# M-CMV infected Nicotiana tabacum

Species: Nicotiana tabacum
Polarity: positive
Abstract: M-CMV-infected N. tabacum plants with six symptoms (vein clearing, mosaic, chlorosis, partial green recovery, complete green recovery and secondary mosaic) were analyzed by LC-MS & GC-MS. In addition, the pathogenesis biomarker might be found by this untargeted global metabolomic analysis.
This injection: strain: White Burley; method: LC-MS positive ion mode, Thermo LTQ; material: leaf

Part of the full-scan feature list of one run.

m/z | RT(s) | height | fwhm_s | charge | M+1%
343.2 | 200 | 1.5e5 | 2 | 1 | 25
663.2 | 200 | 5.9e4 | 3 | - | -
688.3 | 201 | 1.9e5 | 2 | 1 | 37
302.2 | 201 | 1.0e5 | 2 | - | -
704.2 | 201 | 2.8e5 | 2 | 1 | 34
726.4 | 201 | 6.1e4 | 2 | 1 | 33
102.0 | 203 | 1.6e5 | 23 | - | -
321.2 | 203 | 1.7e5 | 2 | 1 | 22
538.1 | 205 | 6.3e4 | 2 | 1 | 30
151.1 | 207 | 1.0e6 | 2 | 1 | 18
150.1 | 207 | 9.7e4 | 2 | - | -
192.0 | 208 | 1.3e5 | 2 | 1 | 15
197.1 | 208 | 1.1e5 | 2 | - | -
389.4 | 211 | 5.7e5 | 2 | - | -
390.4 | 211 | 3.4e5 | 2 | 1 | 31
388.5 | 211 | 8.1e4 | 3 | - | -
569.6 | 211 | 6.4e4 | 1 | - | -
305.2 | 212 | 8.3e4 | 2 | 1 | 20
218.3 | 213 | 6.5e5 | 2 | 1 | 15
280.1 | 213 | 7.9e4 | 15 | - | -
199.1 | 216 | 5.1e6 | 2 | 1 | 15
204.1 | 216 | 1.1e6 | 2 | 1 | 17
382.3 | 216 | 8.0e4 | 2 | - | -
447.1 | 216 | 7.1e4 | 2 | - | -
198.1 | 216 | 1.9e7 | 2 | - | -
181.1 | 216 | 6.1e6 | 2 | - | -
203.1 | 216 | 3.8e6 | 2 | - | -
182.1 | 216 | 1.8e6 | 2 | 1 | 15
180.1 | 216 | 1.3e6 | 3 | - | -
383.0 | 216 | 4.7e5 | 2 | - | -
377.9 | 216 | 2.6e5 | 2 | - | -
384.0 | 216 | 2.4e5 | 2 | 1 | 27
179.2 | 216 | 1.8e5 | 2 | - | -
378.9 | 216 | 1.4e5 | 2 | - | -
136.1 | 216 | 1.3e5 | 4 | - | -
611.0 | 216 | 8.0e4 | 2 | 1 | 42
376.5 | 216 | 7.8e4 | 2 | - | -
361.1 | 216 | 7.5e4 | 2 | - | -
197.2 | 216 | 2.7e6 | 2 | - | -
135.1 | 216 | 4.8e5 | 4 | - | -
202.2 | 216 | 3.5e5 | 2 | - | -
151.1 | 216 | 2.0e5 | 4 | - | -
196.3 | 216 | 1.8e5 | 3 | - | -
446.0 | 216 | 9.4e4 | 3 | - | -
262.3 | 217 | 2.3e5 | 2 | - | -
134.2 | 217 | 6.1e4 | 4 | - | -
96.0 | 218 | 4.0e5 | 9 | - | -
700.2 | 218 | 1.1e5 | 2 | 1 | 39
95.6 | 219 | 9.5e4 | 3 | - | -
322.2 | 220 | 1.3e5 | 2 | 1 | 20
371.1 | 225 | 6.7e5 | 2 | 1 | 20
393.4 | 225 | 2.9e5 | 2 | 1 | 22
522.4 | 225 | 1.9e5 | 2 | - | -
523.4 | 225 | 1.6e5 | 2 | 1 | 44
763.0 | 225 | 1.2e5 | 2 | 1 | 30
387.9 | 225 | 8.7e4 | 2 | 1 | 15
209.1 | 225 | 8.7e4 | 2 | - | -
321.2 | 229 | 1.2e5 | 2 | 1 | 20
316.1 | 229 | 1.2e5 | 2 | 1 | 20
151.1 | 229 | 2.2e5 | 2 | - | -
150.1 | 230 | 7.7e5 | 2 | - | -
182.0 | 230 | 1.2e5 | 2 | - | -
167.0 | 230 | 8.8e4 | 2 | - | -
299.1 | 230 | 6.9e4 | 2 | - | -
149.1 | 230 | 8.4e4 | 2 | - | -
371.2 | 230 | 6.6e4 | 2 | 1 | 30
180.1 | 231 | 2.4e5 | 3 | - | -
254.1 | 232 | 1.5e5 | 2 | 1 | 20
304.1 | 232 | 9.1e4 | 33 | - | -
393.3 | 232 | 1.1e5 | 2 | 1 | 21
388.0 | 232 | 9.7e4 | 2 | - | -
821.2 | 233 | 9.2e4 | 2 | 1 | 33
457.1 | 234 | 4.6e5 | 2 | 1 | 25
479.4 | 234 | 2.3e5 | 2 | 1 | 22
473.9 | 234 | 1.8e5 | 2 | 1 | 20
373.1 | 235 | 2.8e5 | 2 | 1 | 19
395.4 | 235 | 2.4e5 | 2 | 1 | 22
95.6 | 235 | 1.6e5 | 3 | - | -
767.1 | 235 | 6.4e4 | 2 | 1 | 40
194.1 | 235 | 1.8e5 | 2 | - | -
171.2 | 236 | 9.1e4 | 2 | - | -
228.1 | 236 | 8.4e4 | 2 | 1 | 17
319.2 | 236 | 5.9e4 | 2 | - | -
206.1 | 238 | 5.2e5 | 2 | 1 | 12
211.2 | 238 | 1.5e5 | 2 | 1 | 16
189.1 | 238 | 6.4e4 | 2 | - | -
195.9 | 239 | 1.0e5 | 29 | - | -
320.1 | 239 | 6.7e4 | 2 | 1 | 36
301.2 | 240 | 2.3e5 | 2 | - | -
324.3 | 240 | 1.7e5 | 2 | - | -
300.3 | 240 | 1.3e5 | 2 | - | -
319.1 | 240 | 1.2e5 | 2 | - | -
302.2 | 240 | 1.1e5 | 2 | - | -
626.2 | 240 | 9.9e4 | 2 | 1 | 48
625.3 | 240 | 9.0e4 | 2 | - | -
325.3 | 240 | 8.6e4 | 2 | 1 | 36
96.1 | 241 | 3.5e5 | 8 | - | -
190.1 | 241 | 1.2e5 | 3 | 1 | 16
195.1 | 241 | 1.1e5 | 2 | - | -
222.0 | 241 | 1.0e5 | 2 | 1 | 21
